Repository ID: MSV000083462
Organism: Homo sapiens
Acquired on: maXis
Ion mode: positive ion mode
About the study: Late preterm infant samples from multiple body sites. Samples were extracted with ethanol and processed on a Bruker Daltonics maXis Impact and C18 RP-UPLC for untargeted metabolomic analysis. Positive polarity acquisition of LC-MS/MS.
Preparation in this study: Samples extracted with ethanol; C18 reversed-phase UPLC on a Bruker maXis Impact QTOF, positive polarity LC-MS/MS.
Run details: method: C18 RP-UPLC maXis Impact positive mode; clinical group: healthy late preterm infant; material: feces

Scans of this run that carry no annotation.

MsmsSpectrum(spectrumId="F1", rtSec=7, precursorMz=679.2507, mass_to_charge=np.array([337.1039, 338.1071, 365.1357, 366.1381, 367.1422]), relInt=np.array([542, 123, 999, 213, 42]))

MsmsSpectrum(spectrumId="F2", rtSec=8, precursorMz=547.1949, mass_to_charge=np.array([233.0775, 337.1042, 338.1075]), relInt=np.array([131, 999, 222]))

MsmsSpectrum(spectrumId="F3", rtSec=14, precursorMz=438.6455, mass_to_charge=np.array([97.0275, 126.0545, 138.0547, 139.0582, 143.0185, 144.0650, 161.0289, 168.0650, 169.0346, 173.0291, 185.0282, 186.0748, 187.0439, 197.0283, 203.0392, 204.0851, 215.0383, 244.0667, 245.0499, 246.0508, 247.0519, 262.0764, 263.0610, 264.0629, 265.0594, 286.0769, 298.0764, 305.0706, 388.1081]), relInt=np.array([46, 125, 999, 99, 103, 94, 158, 206, 68, 51, 76, 111, 118, 50, 93, 184, 47, 55, 347, 80, 55, 51, 365, 121, 69, 52, 47, 145, 46]))

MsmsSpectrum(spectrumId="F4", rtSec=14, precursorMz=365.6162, mass_to_charge=np.array([96.0448, 97.0275, 98.0599, 119.0183, 126.0550, 138.0549, 139.0581, 143.0183, 144.0650, 155.0198, 157.0353, 161.0283, 168.0647, 169.0341, 173.0277, 185.0300, 186.0755, 187.0443, 197.0296, 203.0500, 204.0855, 215.0385, 227.0407, 244.0659, 245.0494, 246.0524, 247.0481, 262.0763, 263.0597, 264.0685, 286.0759, 305.0729, 347.0935]), relInt=np.array([85, 50, 46, 62, 216, 999, 54, 136, 251, 54, 45, 174, 165, 89, 101, 147, 113, 180, 81, 281, 92, 70, 42, 49, 334, 49, 65, 60, 320, 51, 55, 80, 247]))

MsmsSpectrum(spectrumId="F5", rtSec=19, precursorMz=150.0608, mass_to_charge=np.array([77.0387, 95.0491, 105.0343, 106.0466]), relInt=np.array([182, 217, 999, 69]))

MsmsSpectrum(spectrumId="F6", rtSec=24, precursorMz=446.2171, mass_to_charge=np.array([86.0966, 132.1012, 133.1022, 149.0586, 233.0770, 337.1046]), relInt=np.array([514, 999, 64, 238, 332, 211]))

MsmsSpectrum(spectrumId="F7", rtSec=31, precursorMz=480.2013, mass_to_charge=np.array([120.0807, 121.0835, 131.0493, 149.0602, 166.0862, 167.0889, 407.0573]), relInt=np.array([999, 94, 54, 115, 958, 130, 59]))

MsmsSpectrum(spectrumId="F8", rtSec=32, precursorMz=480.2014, mass_to_charge=np.array([120.0809, 121.0838, 149.0587, 166.0861, 167.0884, 215.0241, 337.1072, 407.0601]), relInt=np.array([952, 118, 99, 999, 67, 42, 67, 85]))

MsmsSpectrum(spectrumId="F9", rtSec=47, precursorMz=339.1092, mass_to_charge=np.array([105.0331, 131.0036, 149.0109, 149.0591, 151.0102, 163.0743, 167.0223, 169.0211, 191.0210, 215.0166, 337.1042]), relInt=np.array([291, 92, 192, 40, 63, 262, 52, 76, 45, 53, 999]))

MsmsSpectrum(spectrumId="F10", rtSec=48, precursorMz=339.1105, mass_to_charge=np.array([105.0326, 130.0854, 131.0030, 149.0116, 151.0085, 163.0755, 167.0223, 169.0162, 191.0219, 247.0464, 263.0047, 337.0459, 337.1039]), relInt=np.array([348, 47, 80, 130, 81, 229, 43, 90, 59, 50, 50, 43, 999]))

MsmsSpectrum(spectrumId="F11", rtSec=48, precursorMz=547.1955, mass_to_charge=np.array([233.0773, 337.1044, 338.1078]), relInt=np.array([155, 999, 199]))

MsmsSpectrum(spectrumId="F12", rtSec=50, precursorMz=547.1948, mass_to_charge=np.array([233.0787, 337.1043, 338.1082]), relInt=np.array([166, 999, 229]))

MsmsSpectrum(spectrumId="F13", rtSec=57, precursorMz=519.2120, mass_to_charge=np.array([144.0801, 146.0594, 188.0703, 189.0721, 205.0975, 337.1075]), relInt=np.array([42, 106, 999, 94, 194, 100]))

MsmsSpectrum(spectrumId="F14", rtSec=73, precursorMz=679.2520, mass_to_charge=np.array([337.1056, 338.1060, 365.1362, 366.1399]), relInt=np.array([474, 91, 999, 287]))

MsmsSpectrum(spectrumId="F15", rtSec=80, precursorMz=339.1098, mass_to_charge=np.array([105.0346, 131.0022, 149.0116, 149.0585, 151.0079, 163.0753, 167.0217, 169.0201, 173.0091, 187.0253, 191.0223, 217.0702, 244.9973, 245.0715, 247.0510, 263.0040, 263.0750, 337.1052, 339.1108]), relInt=np.array([354, 190, 224, 62, 130, 262, 130, 98, 104, 45, 82, 48, 54, 42, 61, 74, 58, 999, 81]))

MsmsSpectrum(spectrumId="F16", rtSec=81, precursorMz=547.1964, mass_to_charge=np.array([233.0785, 337.1049, 338.1081]), relInt=np.array([153, 999, 220]))

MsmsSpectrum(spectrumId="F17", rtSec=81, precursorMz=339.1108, mass_to_charge=np.array([105.0336, 131.0010, 149.0088, 151.0099, 163.0754, 167.0230, 169.0186, 173.0124, 191.0219, 197.0130, 215.0226, 263.0045, 337.1049]), relInt=np.array([329, 103, 168, 56, 136, 66, 82, 48, 62, 65, 40, 42, 999]))

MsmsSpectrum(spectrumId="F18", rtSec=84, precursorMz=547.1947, mass_to_charge=np.array([233.0780, 337.1050, 338.1076]), relInt=np.array([123, 999, 209]))

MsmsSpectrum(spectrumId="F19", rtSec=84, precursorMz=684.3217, mass_to_charge=np.array([164.1052, 182.1181, 196.1320, 227.1716, 230.1389, 247.1296, 277.1912, 278.1924, 279.2065, 289.1946, 305.1859, 307.1996, 317.1881, 325.1347, 335.1912, 337.1028, 338.1128, 339.1072, 343.2278, 360.2091, 365.1347, 366.1404, 367.1421, 368.1400, 392.1950, 407.0225, 438.2234, 439.2240, 450.2227, 451.2221, 468.2334, 469.2360, 479.0810, 487.2565, 504.2587, 666.3053]), relInt=np.array([113, 53, 155, 80, 101, 56, 290, 88, 68, 67, 157, 162, 84, 136, 130, 156, 141, 86, 69, 92, 139, 360, 293, 55, 62, 58, 999, 208, 263, 75, 339, 151, 55, 53, 61, 66]))

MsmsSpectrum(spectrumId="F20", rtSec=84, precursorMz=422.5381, mass_to_charge=np.array([123.0434, 139.0387, 140.0416, 147.0427, 149.0130, 152.9921, 165.0551, 167.0232, 169.0488, 180.9907, 207.0655, 249.0777, 273.0779, 291.0851, 292.0892]), relInt=np.array([233, 999, 57, 69, 57, 71, 185, 46, 54, 82, 179, 56, 61, 277, 55]))

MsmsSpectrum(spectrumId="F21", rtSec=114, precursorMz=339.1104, mass_to_charge=np.array([105.0339, 131.0016, 149.0120, 151.0091, 163.0749, 167.0228, 169.0177, 191.0179, 215.0228, 235.0484, 247.0459, 337.1049, 339.1129]), relInt=np.array([250, 95, 211, 124, 190, 110, 93, 47, 60, 63, 58, 999, 56]))

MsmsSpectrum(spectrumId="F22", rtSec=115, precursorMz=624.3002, mass_to_charge=np.array([540.0068, 622.0305]), relInt=np.array([105, 999]))

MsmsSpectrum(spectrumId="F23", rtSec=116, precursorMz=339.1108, mass_to_charge=np.array([105.0338, 131.0005, 149.0130, 151.0083, 163.0752, 167.0209, 169.0196, 191.0234, 217.0393, 263.0040, 337.1048]), relInt=np.array([283, 129, 230, 76, 254, 126, 140, 48, 42, 69, 999]))

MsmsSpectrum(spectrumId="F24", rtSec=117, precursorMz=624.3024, mass_to_charge=np.array([477.9900, 540.0072, 622.0314]), relInt=np.array([40, 109, 999]))

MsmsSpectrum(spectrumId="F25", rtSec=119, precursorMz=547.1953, mass_to_charge=np.array([233.0789, 337.1052, 338.1092, 339.1147]), relInt=np.array([114, 999, 195, 43]))

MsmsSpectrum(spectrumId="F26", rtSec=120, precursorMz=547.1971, mass_to_charge=np.array([233.0782, 337.1057, 338.1087, 339.1090]), relInt=np.array([115, 999, 201, 41]))

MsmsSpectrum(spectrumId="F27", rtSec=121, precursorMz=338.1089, mass_to_charge=np.array([105.0352, 131.0027, 149.0120, 151.0090, 167.0239, 169.0206, 191.0231, 215.0215, 263.0060, 338.1082]), relInt=np.array([261, 538, 977, 999, 823, 671, 337, 368, 204, 897]))

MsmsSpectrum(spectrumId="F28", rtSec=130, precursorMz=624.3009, mass_to_charge=np.array([263.1393, 540.0078, 622.0316]), relInt=np.array([46, 102, 999]))

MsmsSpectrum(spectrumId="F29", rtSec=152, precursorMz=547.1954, mass_to_charge=np.array([233.0791, 337.1054, 338.1094]), relInt=np.array([153, 999, 226]))

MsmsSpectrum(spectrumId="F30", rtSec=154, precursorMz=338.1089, mass_to_charge=np.array([98.9754, 105.0358, 131.0035, 149.0130, 151.0086, 155.0017, 167.0244, 169.0194, 173.0161, 179.0009, 187.0317, 191.0244, 197.0131, 215.0272, 247.0496, 263.0043, 338.1100]), relInt=np.array([177, 242, 329, 853, 659, 247, 915, 677, 200, 202, 169, 360, 327, 360, 209, 632, 999]))

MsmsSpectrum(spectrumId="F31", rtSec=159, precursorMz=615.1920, mass_to_charge=np.array([301.0737, 337.1060, 338.1088]), relInt=np.array([162, 999, 290]))

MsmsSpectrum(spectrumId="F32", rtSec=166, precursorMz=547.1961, mass_to_charge=np.array([233.0778, 337.1061, 338.1106]), relInt=np.array([123, 999, 245]))

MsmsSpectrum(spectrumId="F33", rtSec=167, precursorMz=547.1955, mass_to_charge=np.array([233.0792, 337.1057, 338.1103, 339.1094]), relInt=np.array([135, 999, 201, 41]))

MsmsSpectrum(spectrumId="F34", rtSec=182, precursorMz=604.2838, mass_to_charge=np.array([120.0813, 198.0920, 210.1133, 230.1184, 264.1242, 279.1712, 311.1777, 357.1830, 358.1862, 369.1829, 387.1938, 388.1974, 405.2047, 406.2075, 423.2149, 567.2587]), relInt=np.array([127, 102, 68, 117, 66, 140, 41, 999, 226, 69, 192, 41, 187, 49, 117, 62]))

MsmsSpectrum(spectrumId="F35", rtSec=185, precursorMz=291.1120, mass_to_charge=np.array([105.0368, 149.0159, 149.0607, 197.0141, 199.0648, 215.0245, 215.0573, 217.0753, 218.0800, 233.0693, 234.0748, 235.0870, 236.0909]), relInt=np.array([104, 54, 65, 88, 418, 144, 88, 909, 86, 180, 58, 999, 147]))

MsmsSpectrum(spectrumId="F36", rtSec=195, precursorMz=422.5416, mass_to_charge=np.array([130.9992, 137.0600, 149.0143, 149.0608, 151.0799, 152.9965, 162.9812, 163.0768, 167.0271, 167.0700, 168.0743, 180.9900, 187.0761, 193.0845, 285.0680]), relInt=np.array([64, 55, 88, 125, 51, 99, 82, 90, 116, 999, 127, 143, 50, 146, 80]))

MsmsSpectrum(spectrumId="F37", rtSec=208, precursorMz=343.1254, mass_to_charge=np.array([105.0342, 106.0381, 163.0761, 164.0791, 167.0710, 197.0125, 216.0572, 240.0844, 245.0325, 247.0863]), relInt=np.array([894, 68, 999, 106, 127, 41, 47, 168, 63, 42]))

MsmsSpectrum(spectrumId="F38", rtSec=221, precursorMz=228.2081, mass_to_charge=np.array([77.0395, 95.0502, 105.0343, 106.0371, 149.0607, 150.0633, 160.9926, 179.0034, 197.0132, 215.0235]), relInt=np.array([46, 63, 999, 48, 920, 70, 54, 123, 279, 354]))

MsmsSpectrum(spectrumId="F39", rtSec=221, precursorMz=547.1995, mass_to_charge=np.array([233.0800, 337.1068, 338.1107]), relInt=np.array([152, 999, 200]))

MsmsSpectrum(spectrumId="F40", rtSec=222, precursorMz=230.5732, mass_to_charge=np.array([77.0396, 95.0498, 105.0349, 106.0379, 149.0607, 150.0637, 160.9925, 163.0284, 179.0028, 181.0397, 197.0135, 198.0173, 215.0239, 216.0271]), relInt=np.array([80, 131, 999, 86, 507, 91, 148, 47, 283, 44, 512, 54, 894, 72]))
